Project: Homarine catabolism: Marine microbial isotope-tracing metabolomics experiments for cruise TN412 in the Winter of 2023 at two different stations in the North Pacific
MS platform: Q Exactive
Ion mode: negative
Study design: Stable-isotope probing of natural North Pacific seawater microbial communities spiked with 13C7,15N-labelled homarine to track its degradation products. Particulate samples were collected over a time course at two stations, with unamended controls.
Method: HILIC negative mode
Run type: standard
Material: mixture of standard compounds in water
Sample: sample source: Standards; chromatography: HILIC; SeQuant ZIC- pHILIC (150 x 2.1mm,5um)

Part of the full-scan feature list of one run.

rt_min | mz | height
17.03 | 96.008 | 1.7e5
17.03 | 165.077 | 1.6e5
17.03 | 127.050 | 1.5e5
17.03 | 108.038 | 1.3e5
17.03 | 92.032 | 1.3e5
17.03 | 132.019 | 9.3e4
17.03 | 78.918 | 7.9e4
17.03 | 96.044 | 7.9e4
17.03 | 217.084 | 5.3e4
17.03 | 174.974 | 3.9e4
17.05 | 198.956 | 5.7e4
17.05 | 126.019 | 4.8e4
17.06 | 129.029 | 7.2e4
17.06 | 99.925 | 6.9e4
17.06 | 99.055 | 6.4e4
17.06 | 85.003 | 6.3e4
17.06 | 180.041 | 4.2e4
17.06 | 156.040 | 4.2e4
17.06 | 149.071 | 4.1e4
17.09 | 61.037 | 6.2e4
17.09 | 80.000 | 5.3e4
17.11 | 118.926 | 5.0e4
17.11 | 83.032 | 4.1e4
17.11 | 123.066 | 4.0e4
17.11 | 257.116 | 3.8e4
17.12 | 141.020 | 3.6e4
17.14 | 114.933 | 7.8e4
17.16 | 71.013 | 6.9e4
17.16 | 96.019 | 6.3e4
17.16 | 129.045 | 6.1e4
17.16 | 240.089 | 4.9e4
17.19 | 263.912 | 4.4e4
17.20 | 180.957 | 3.7e4
17.22 | 227.105 | 4.3e4
17.23 | 103.029 | 4.2e4
17.25 | 256.946 | 7.5e4
17.25 | 182.056 | 4.8e4
17.28 | 117.091 | 6.3e4
17.29 | 93.019 | 5.9e4
17.29 | 148.112 | 3.9e4
17.31 | 152.082 | 4.0e4
17.31 | 283.637 | 3.8e4
17.33 | 61.115 | 1.6e5
17.33 | 89.023 | 7.9e4
17.33 | 80.000 | 5.2e4
17.33 | 249.970 | 4.4e4
17.34 | 110.035 | 3.8e5
17.34 | 158.054 | 5.8e4
17.34 | 128.034 | 5.8e4
17.34 | 149.082 | 5.0e4
17.34 | 96.032 | 4.5e4
17.34 | 136.014 | 4.1e4
17.34 | 246.100 | 3.9e4
17.36 | 167.045 | 4.1e4
17.36 | 226.893 | 3.6e4
17.37 | 112.050 | 5.0e4
17.37 | 68.024 | 4.9e4
17.37 | 176.065 | 4.8e4
17.37 | 137.071 | 4.4e4
17.37 | 127.014 | 4.1e4
17.37 | 83.032 | 4.1e4
17.40 | 214.081 | 1.3e5
17.40 | 218.068 | 4.5e4
17.40 | 155.045 | 4.3e4
17.40 | 94.963 | 4.3e4
17.40 | 96.976 | 3.7e4
17.42 | 173.977 | 3.6e4
17.45 | 164.065 | 5.9e4
17.46 | 61.004 | 7.3e4
17.46 | 272.924 | 6.8e4
17.46 | 116.034 | 5.7e4
17.46 | 88.003 | 4.5e4
17.48 | 137.939 | 1.4e5
17.48 | 157.011 | 4.8e4
17.48 | 103.029 | 4.7e4
17.50 | 61.036 | 7.1e4
17.50 | 134.894 | 4.6e4
17.51 | 141.066 | 7.3e4
17.51 | 188.093 | 6.3e4
17.53 | 242.105 | 4.7e4
17.54 | 121.028 | 9.0e4
17.54 | 61.027 | 7.4e4
17.56 | 61.001 | 3.3e5
17.56 | 117.927 | 1.4e5
17.56 | 119.043 | 4.1e4
17.57 | 168.041 | 6.0e4
17.57 | 123.067 | 5.4e4
17.57 | 189.041 | 5.0e4
17.57 | 246.100 | 4.4e4
17.57 | 122.024 | 3.9e4
17.57 | 100.998 | 3.6e4
17.59 | 184.937 | 4.5e4
17.59 | 168.077 | 3.6e4
17.60 | 109.941 | 7.6e4
17.60 | 190.062 | 5.3e4
17.60 | 220.083 | 3.8e4
17.62 | 64.005 | 4.2e4
17.62 | 126.018 | 3.8e4
17.63 | 124.050 | 4.1e5
17.63 | 116.024 | 2.4e5
